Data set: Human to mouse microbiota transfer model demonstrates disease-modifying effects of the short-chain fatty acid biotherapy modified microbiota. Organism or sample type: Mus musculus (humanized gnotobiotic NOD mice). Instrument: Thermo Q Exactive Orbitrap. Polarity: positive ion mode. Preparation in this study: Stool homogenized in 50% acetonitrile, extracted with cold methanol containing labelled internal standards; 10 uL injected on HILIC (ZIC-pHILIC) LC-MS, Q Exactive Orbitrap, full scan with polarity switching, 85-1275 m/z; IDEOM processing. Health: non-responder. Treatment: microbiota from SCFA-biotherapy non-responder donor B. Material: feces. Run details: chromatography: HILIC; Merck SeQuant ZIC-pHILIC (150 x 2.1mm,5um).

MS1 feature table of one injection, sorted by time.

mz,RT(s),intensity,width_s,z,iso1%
324.290,290,1.2e6,10,-,-
945.507,291,5.1e6,22,1,53
341.171,291,4.0e6,14,-,-
307.204,291,2.3e6,9,-,-
459.383,291,1.2e6,7,-,-
455.352,291,1.2e6,10,-,-
477.272,292,3.3e6,11,-,-
279.172,292,3.2e6,12,-,-
442.245,292,3.0e6,52,-,-
386.254,292,2.6e6,44,-,-
520.278,292,1.5e6,15,-,-
360.140,293,1.8e6,19,-,-
436.270,294,4.6e6,11,-,-
364.188,294,3.5e6,13,1,25
373.275,294,1.9e6,25,-,-
355.264,294,1.8e6,7,-,-
1107.560,294,1.5e6,16,1,55
319.166,294,1.4e6,13,-,-
453.344,295,3.5e6,10,-,-
265.155,295,2.0e6,12,-,-
391.287,295,2.0e6,12,-,-
324.217,295,1.8e6,14,-,-
350.175,295,1.7e6,6,-,-
333.207,295,1.6e6,18,-,-
372.239,295,1.5e6,14,-,-
415.189,295,1.4e6,6,-,-
375.216,296,3.1e6,57,-,-
360.238,296,2.6e6,11,-,-
345.228,296,2.6e6,12,-,-
373.200,296,2.3e6,35,-,-
271.166,296,2.2e6,10,-,-
336.193,296,2.2e6,11,-,-
426.249,296,2.0e6,7,-,-
367.211,296,2.0e6,29,-,-
388.188,296,2.0e6,7,-,-
445.265,296,1.7e6,14,-,-
427.231,296,1.7e6,10,-,-
429.247,296,1.7e6,10,-,-
404.174,296,1.4e6,14,-,-
390.286,296,1.2e6,10,-,-
542.271,297,4.6e6,8,1,53
446.277,297,3.8e6,11,1,24
328.223,297,2.7e6,7,-,-
325.177,297,2.6e6,38,-,-
407.182,297,2.4e6,18,-,-
351.193,297,2.3e6,6,-,-
406.198,297,2.1e6,5,-,-
579.304,297,1.9e6,6,-,-
321.182,297,1.9e6,12,-,-
285.182,297,1.9e6,8,-,-
302.208,297,1.8e6,12,-,-
354.203,297,1.7e6,8,-,-
344.228,297,1.6e6,5,-,-
366.203,297,1.5e6,10,-,-
324.193,297,1.5e6,17,-,-
387.238,297,1.5e6,12,-,-
257.176,297,1.5e6,13,-,-
358.223,297,1.5e6,12,-,-
343.188,297,1.5e6,46,-,-
573.324,297,1.4e6,10,-,-
428.329,297,1.4e6,10,-,-
434.229,297,1.4e6,12,-,-
390.199,297,1.3e6,14,-,-
398.255,297,1.3e6,8,-,-
316.225,297,1.2e6,10,-,-
391.210,298,5.3e6,12,-,-
311.222,298,4.4e6,8,-,-
402.249,298,3.5e6,13,1,28
466.292,298,3.5e6,9,-,-
545.291,298,3.4e6,5,-,-
469.312,298,3.1e6,9,-,-
364.270,298,2.9e6,11,-,-
460.255,298,2.7e6,21,-,-
496.305,298,2.7e6,7,-,-
334.178,298,2.6e6,11,-,-
484.303,298,2.6e6,6,-,-
535.277,298,2.3e6,8,-,-
404.265,298,2.3e6,29,-,-
325.201,298,2.3e6,13,1,31
495.247,298,1.9e6,10,-,-
349.201,298,1.9e6,13,-,-
307.167,298,1.9e6,11,-,-
511.256,298,1.9e6,7,-,-
462.270,298,1.8e6,7,-,-
440.230,298,1.7e6,10,-,-
458.276,298,1.6e6,6,-,-
331.190,298,1.6e6,15,-,-
482.287,298,1.6e6,5,-,-
289.179,298,1.6e6,19,-,-
349.259,298,1.5e6,10,-,-
398.230,298,1.4e6,5,-,-
519.269,298,1.4e6,5,-,-
349.176,298,1.4e6,71,-,-
253.144,298,1.4e6,56,-,-
348.193,298,1.3e6,5,-,-
310.178,298,1.2e6,9,-,-
433.198,298,1.2e6,48,-,-
412.210,298,1.2e6,11,-,-
428.236,298,1.2e6,12,-,-
344.208,298,1.2e6,5,-,-
